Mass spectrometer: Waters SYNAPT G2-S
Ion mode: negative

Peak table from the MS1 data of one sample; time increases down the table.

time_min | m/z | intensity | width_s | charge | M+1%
2.48 | 211.097 | 8.3e2 | 11 | - | -
2.48 | 287.150 | 8.2e2 | 14 | - | -
2.48 | 408.091 | 8.2e2 | 8 | - | -
2.48 | 311.077 | 6.3e2 | 6 | - | -
2.48 | 301.038 | 4.3e2 | 9 | - | -
2.48 | 346.132 | 3.7e2 | 14 | - | -
2.48 | 282.969 | 3.0e2 | 8 | - | -
2.50 | 405.213 | 4.1e3 | 6 | - | -
2.50 | 240.124 | 3.0e3 | 4 | - | -
2.50 | 456.158 | 2.8e3 | 6 | - | -
2.50 | 157.087 | 2.5e3 | 4 | - | -
2.50 | 290.107 | 2.4e3 | 5 | - | -
2.50 | 308.117 | 1.9e3 | 6 | - | -
2.50 | 354.159 | 1.1e3 | 4 | - | -
2.50 | 147.045 | 8.7e2 | 13 | - | -
2.50 | 499.090 | 6.7e2 | 8 | - | -
2.50 | 594.131 | 6.7e2 | 4 | - | -
2.50 | 468.191 | 3.9e2 | 6 | - | -
2.50 | 259.061 | 3.4e2 | 12 | - | -
2.50 | 407.984 | 3.2e2 | 10 | - | -
2.52 | 131.071 | 4.2e3 | 3 | - | -
2.52 | 229.144 | 3.8e3 | 3 | - | -
2.52 | 644.109 | 2.3e3 | 4 | - | -
2.52 | 371.099 | 2.1e3 | 4 | - | -
2.52 | 195.102 | 1.9e3 | 4 | - | -
2.52 | 144.045 | 1.7e3 | 7 | - | -
2.52 | 260.059 | 1.2e3 | 4 | - | -
2.52 | 244.119 | 8.7e2 | 8 | - | -
2.52 | 833.289 | 8.0e2 | 3 | - | -
2.52 | 178.027 | 6.3e2 | 13 | - | -
2.52 | 254.013 | 5.3e2 | 6 | - | -
2.52 | 111.008 | 5.0e2 | 37 | - | -
2.54 | 371.134 | 2.3e3 | 4 | - | -
2.54 | 179.035 | 1.9e3 | 15 | - | -
2.54 | 379.212 | 1.5e3 | 3 | - | -
2.54 | 535.110 | 1.4e3 | 7 | - | -
2.54 | 139.040 | 1.3e3 | 11 | - | -
2.54 | 318.101 | 1.2e3 | 8 | - | -
2.54 | 244.000 | 9.9e2 | 13 | - | -
2.54 | 351.068 | 9.8e2 | 10 | - | -
2.54 | 127.076 | 9.5e2 | 4 | - | -
2.54 | 289.164 | 6.6e2 | 11 | - | -
2.54 | 345.039 | 6.5e2 | 13 | - | -
2.54 | 134.037 | 5.7e2 | 21 | - | -
2.54 | 404.173 | 5.7e2 | 7 | - | -
2.54 | 835.299 | 5.3e2 | 5 | - | -
2.54 | 394.155 | 5.0e2 | 6 | - | -
2.54 | 418.183 | 4.9e2 | 19 | - | -
2.54 | 387.164 | 3.3e2 | 9 | - | -
2.54 | 174.056 | 3.1e2 | 9 | - | -
2.55 | 201.113 | 3.2e3 | 5 | - | -
2.55 | 463.089 | 2.8e3 | 4 | - | -
2.55 | 595.131 | 1.6e3 | 5 | - | -
2.55 | 208.061 | 1.5e3 | 9 | - | -
2.55 | 367.014 | 1.4e3 | 14 | 1 | 28
2.55 | 377.197 | 1.3e3 | 5 | - | -
2.55 | 377.182 | 1.1e3 | 12 | - | -
2.55 | 287.056 | 1.1e3 | 9 | - | -
2.55 | 235.119 | 9.7e2 | 6 | - | -
2.55 | 529.064 | 8.9e2 | 4 | - | -
2.55 | 149.060 | 5.3e2 | 18 | - | -
2.55 | 415.198 | 3.4e2 | 12 | - | -
2.57 | 417.142 | 3.0e3 | 7 | - | -
2.57 | 334.132 | 1.4e3 | 5 | - | -
2.57 | 669.204 | 1.2e3 | 5 | - | -
2.57 | 449.107 | 1.1e3 | 8 | - | -
2.57 | 244.994 | 5.2e2 | 4 | - | -
2.57 | 407.192 | 5.0e2 | 7 | - | -
2.57 | 373.112 | 4.4e2 | 7 | - | -
2.60 | 332.118 | 2.8e3 | 6 | - | -
2.60 | 419.191 | 2.2e3 | 5 | - | -
2.60 | 292.122 | 1.4e3 | 11 | - | -
2.60 | 445.174 | 6.0e2 | 9 | - | -
2.60 | 313.167 | 5.7e2 | 7 | - | -
2.60 | 230.140 | 5.6e2 | 9 | - | -
2.60 | 253.108 | 4.7e2 | 6 | - | -
2.60 | 263.023 | 4.1e2 | 9 | - | -
2.60 | 373.117 | 3.9e2 | 9 | - | -
2.62 | 349.150 | 2.4e3 | 6 | - | -
2.62 | 337.150 | 1.5e3 | 5 | - | -
2.62 | 387.131 | 1.3e3 | 6 | - | -
2.62 | 259.995 | 9.3e2 | 15 | - | -
2.62 | 331.138 | 8.0e2 | 7 | - | -
2.62 | 369.118 | 7.7e2 | 12 | - | -
2.62 | 681.131 | 5.5e2 | 7 | - | -
2.62 | 204.030 | 4.1e2 | 15 | - | -
2.62 | 681.136 | 3.4e2 | 15 | - | -
2.62 | 264.119 | 3.3e2 | 8 | - | -
2.62 | 459.188 | 3.3e2 | 20 | - | -
2.63 | 107.050 | 3.6e3 | 3 | - | -
2.63 | 275.104 | 3.3e3 | 4 | - | -
2.63 | 201.113 | 3.1e3 | 4 | 1 | 15
2.63 | 151.040 | 3.0e3 | 5 | - | -
2.63 | 461.110 | 3.0e3 | 6 | - | -
2.63 | 253.052 | 2.7e3 | 3 | - | -
2.63 | 264.090 | 2.0e3 | 5 | - | -
2.63 | 387.093 | 1.1e3 | 10 | - | -
2.63 | 216.981 | 9.3e2 | 16 | - | -
2.63 | 257.012 | 7.4e2 | 29 | - | -
2.63 | 183.103 | 6.9e2 | 4 | - | -
